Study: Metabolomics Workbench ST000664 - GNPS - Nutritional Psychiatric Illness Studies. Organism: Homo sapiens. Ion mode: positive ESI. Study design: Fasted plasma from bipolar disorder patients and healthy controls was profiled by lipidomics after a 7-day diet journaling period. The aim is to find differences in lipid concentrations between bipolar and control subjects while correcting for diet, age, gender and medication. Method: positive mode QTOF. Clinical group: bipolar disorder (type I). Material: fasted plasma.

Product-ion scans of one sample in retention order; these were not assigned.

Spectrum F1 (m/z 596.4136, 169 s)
{"mz_array": [137.0585, 141.0200, 159.0326, 161.0630, 279.2330, 321.2892, 403.3557, 427.3531, 431.3848, 449.3644, 468.3651, 525.4724, 543.3687, 543.4706, 560.4870, 561.4850, 579.1668, 579.4810, 579.5031, 596.4114], "intensity_array": [23, 5, 5, 3, 8, 3, 100, 11, 4, 4, 11, 6, 27, 39, 10, 71, 3, 4, 3, 99]}

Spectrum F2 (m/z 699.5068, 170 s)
{"mz_array": [295.1916, 313.2000, 351.2256, 369.2383, 369.2919, 387.2404, 429.2508, 461.3052, 582.2370, 583.2428, 601.5134, 607.4628, 607.4846, 625.4669, 625.4951, 638.3061, 639.1403, 639.3189, 639.4797, 643.4972, 658.2596, 699.5049], "intensity_array": [37, 13, 4, 30, 4, 26, 8, 3, 6, 4, 5, 33, 6, 28, 5, 11, 3, 20, 24, 3, 3, 100]}

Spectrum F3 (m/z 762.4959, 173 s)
{"mz_array": [295.1941, 313.2039, 369.2308, 387.2396, 432.2274, 450.2367, 625.4624, 626.4745, 699.5041, 700.5070, 762.5059], "intensity_array": [17, 5, 6, 3, 64, 4, 2, 2, 6, 9, 100]}

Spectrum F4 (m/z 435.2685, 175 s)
{"mz_array": [104.9928, 195.0325, 253.0944, 301.2130, 314.9785, 353.2655, 375.2479, 417.3614, 435.2704], "intensity_array": [9, 5, 3, 9, 3, 100, 30, 4, 31]}

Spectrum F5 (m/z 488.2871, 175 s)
{"mz_array": [112.9909, 176.9860, 195.0294, 232.9798, 295.1965, 296.1905, 313.2001, 369.2342, 391.3362, 429.2503, 429.2935, 430.2553, 445.2720, 488.2845], "intensity_array": [5, 4, 6, 5, 59, 4, 15, 14, 4, 100, 3, 6, 24, 20]}

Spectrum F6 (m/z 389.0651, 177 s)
{"mz_array": [116.9682, 134.9784, 195.0360, 371.0547, 389.0661], "intensity_array": [30, 4, 100, 21, 7]}

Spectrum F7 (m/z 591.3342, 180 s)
{"mz_array": [59.0625, 60.0659, 177.1081, 195.0360, 277.2189, 337.2350, 427.0070, 531.0075, 531.1522, 533.3093, 533.3447, 556.4474, 573.4536, 574.4460, 591.3339], "intensity_array": [23, 3, 1, 2, 4, 3, 6, 1, 2, 3, 8, 6, 2, 7, 100]}

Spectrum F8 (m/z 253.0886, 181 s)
{"mz_array": [59.0630, 114.9511, 116.9676, 134.9786, 195.0365, 253.0880], "intensity_array": [37, 4, 73, 6, 100, 8]}

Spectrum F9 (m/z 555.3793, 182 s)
{"mz_array": [59.0631, 207.0306, 208.0313, 223.0626, 224.0708, 265.0244, 266.9936, 267.0041, 268.0012, 281.0535, 282.0517, 341.0191, 355.0734, 356.0697, 371.1010, 372.1025, 451.2334, 495.1785, 504.1198, 538.1521, 538.4482, 555.3795], "intensity_array": [6, 10, 5, 28, 10, 5, 4, 11, 16, 18, 21, 5, 43, 81, 40, 100, 7, 4, 10, 7, 4, 68]}

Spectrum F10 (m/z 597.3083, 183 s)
{"mz_array": [59.0628, 281.2489, 299.2564, 317.2648, 428.3742, 526.4699, 537.2999, 544.4628, 561.4910, 562.4865, 579.4927, 579.5189, 580.4987, 597.3083], "intensity_array": [14, 3, 1, 1, 1, 1, 1, 1, 2, 6, 2, 1, 1, 100]}

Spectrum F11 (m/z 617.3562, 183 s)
{"mz_array": [59.0619, 184.0738, 281.2427, 282.2566, 284.2531, 320.2830, 337.2342, 339.2538, 463.1953, 481.2271, 493.2270, 496.9372, 532.3755, 544.1599, 557.2820, 558.1525, 558.1672, 558.1937, 582.5145, 599.4492, 599.5097, 617.3613], "intensity_array": [9, 19, 4, 6, 9, 5, 24, 4, 5, 4, 4, 3, 15, 6, 6, 5, 6, 5, 8, 10, 3, 100]}

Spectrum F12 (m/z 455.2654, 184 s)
{"mz_array": [321.2117, 335.2210, 335.2337, 339.2231, 353.2537, 395.2515, 420.3342, 455.2676], "intensity_array": [100, 5, 6, 12, 3, 28, 5, 68]}

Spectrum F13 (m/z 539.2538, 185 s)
{"mz_array": [59.0648, 107.0511, 131.0904, 141.0690, 145.0681, 159.0802, 175.0133, 175.0202, 184.0746, 185.0730, 231.0769, 253.1277, 405.2229, 468.4004, 477.2558, 483.1787, 483.2082, 504.4082, 521.3712, 522.4267, 522.4487, 539.2543], "intensity_array": [2, 4, 2, 1, 1, 20, 9, 2, 21, 10, 7, 5, 3, 8, 17, 6, 5, 5, 7, 11, 4, 100]}

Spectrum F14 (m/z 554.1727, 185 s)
{"mz_array": [207.0344, 223.0634, 267.0012, 268.9767, 281.0519, 297.0811, 341.0194, 355.0720, 371.1009, 419.1788, 420.1769, 519.1235, 537.1569, 554.1685], "intensity_array": [8, 30, 18, 4, 18, 6, 5, 77, 100, 3, 5, 4, 13, 18]}

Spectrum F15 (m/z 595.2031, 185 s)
{"mz_array": [59.0623, 239.0029, 251.2098, 256.9531, 261.2216, 299.2508, 317.2759, 319.1982, 391.3683, 401.2003, 524.4474, 541.4586, 542.4719, 559.4762, 560.4698, 560.4826, 577.4705, 577.4904, 577.5099, 578.4667, 578.4907, 595.2075], "intensity_array": [31, 4, 2, 2, 2, 4, 4, 12, 4, 23, 5, 3, 35, 22, 13, 41, 5, 16, 5, 12, 30, 100]}

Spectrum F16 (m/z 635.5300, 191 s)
{"mz_array": [59.0625, 177.0885, 177.1000, 178.0929, 195.0361, 337.2032, 337.2187, 353.2731, 355.2126, 373.2283, 373.2398, 553.2371, 635.5319], "intensity_array": [21, 4, 4, 5, 4, 4, 1, 5, 34, 1, 4, 5, 100]}

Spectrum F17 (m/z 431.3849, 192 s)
{"mz_array": [59.0629, 116.9688, 134.9780, 195.0359, 209.1789, 228.1962, 237.0827, 244.1865, 321.2138, 413.3328, 431.3846], "intensity_array": [7, 17, 4, 53, 3, 5, 100, 7, 9, 4, 33]}

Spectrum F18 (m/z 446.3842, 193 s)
{"mz_array": [55.0588, 59.0641, 59.0753, 60.0646, 281.2649, 309.2102, 311.2028, 317.2822, 324.2230, 326.2312, 327.2139, 342.0028, 349.2904, 383.2451, 405.2331, 405.2615, 405.3041, 411.3048, 411.3444, 428.3634, 429.3881, 446.3784], "intensity_array": [5, 19, 3, 5, 4, 68, 3, 3, 6, 3, 13, 6, 8, 5, 19, 7, 17, 12, 7, 7, 4, 100]}

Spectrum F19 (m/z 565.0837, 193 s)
{"mz_array": [116.9685, 195.0361, 268.9523, 310.9986, 329.0076, 353.0388, 371.0555, 565.0790], "intensity_array": [5, 30, 5, 4, 13, 5, 100, 9]}

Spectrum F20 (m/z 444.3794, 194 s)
{"mz_array": [59.0623, 100.1115, 250.1790, 309.2104, 310.2095, 323.2238, 324.2296, 328.2236, 341.2285, 342.2377, 384.2499, 391.3544, 427.2688, 444.3736], "intensity_array": [54, 10, 6, 16, 41, 29, 100, 7, 9, 31, 33, 3, 3, 49]}

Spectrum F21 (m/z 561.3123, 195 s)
{"mz_array": [217.0177, 367.2821, 561.3098], "intensity_array": [100, 11, 27]}

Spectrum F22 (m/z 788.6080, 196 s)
{"mz_array": [133.0872, 184.0730, 309.2106, 310.2133, 313.3098, 327.2295, 367.2867, 384.2545, 402.1900, 443.2654, 443.2947, 444.2729, 504.1862, 594.4878, 654.5028, 668.5062, 668.5276, 727.5525, 728.5410, 771.5494, 771.5788, 788.6063], "intensity_array": [1, 3, 5, 4, 1, 1, 3, 2, 1, 13, 2, 11, 1, 1, 3, 2, 6, 1, 12, 1, 6, 100]}

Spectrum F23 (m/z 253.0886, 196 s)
{"mz_array": [59.0630, 116.9686, 134.9787, 195.0359, 253.0886], "intensity_array": [34, 71, 5, 100, 10]}

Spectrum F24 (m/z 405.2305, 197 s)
{"mz_array": [57.0736, 59.0621, 67.0539, 116.9710, 149.0243, 152.9928, 195.0237, 195.0453, 211.1402, 314.2777, 323.2233, 341.2187, 345.2155, 388.3145, 405.2279], "intensity_array": [2, 5, 3, 3, 3, 4, 3, 4, 1, 10, 6, 4, 7, 15, 100]}

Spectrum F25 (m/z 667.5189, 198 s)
{"mz_array": [309.2108, 323.2250, 323.2574, 327.2152, 327.2348, 341.2385, 383.2499, 401.2593, 473.3560, 607.4973, 625.4971, 667.5174], "intensity_array": [19, 32, 1, 1, 1, 10, 7, 1, 1, 29, 3, 100]}

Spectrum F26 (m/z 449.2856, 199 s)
{"mz_array": [59.0657, 104.9921, 116.9666, 195.0335, 315.2279, 367.2800, 372.0937, 389.2581, 414.3622, 432.3478], "intensity_array": [4, 10, 4, 4, 5, 100, 5, 24, 4, 7]}

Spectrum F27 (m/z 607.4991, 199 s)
{"mz_array": [323.2256, 341.2362, 607.5020], "intensity_array": [100, 21, 69]}

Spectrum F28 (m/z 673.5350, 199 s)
{"mz_array": [329.2418, 367.2814, 389.2680, 673.5347], "intensity_array": [100, 16, 7, 46]}

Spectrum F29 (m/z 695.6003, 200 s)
{"mz_array": [59.0628, 217.0162, 350.3158, 351.3093, 411.0430, 580.5338, 635.4401, 635.4679, 695.6069], "intensity_array": [4, 9, 6, 100, 17, 12, 6, 5, 16]}

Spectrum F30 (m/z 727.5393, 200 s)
{"mz_array": [309.2085, 323.2264, 327.2219, 341.2382, 383.2473, 443.2679, 607.4979, 667.5161, 727.5454], "intensity_array": [14, 15, 4, 4, 10, 24, 17, 100, 12]}
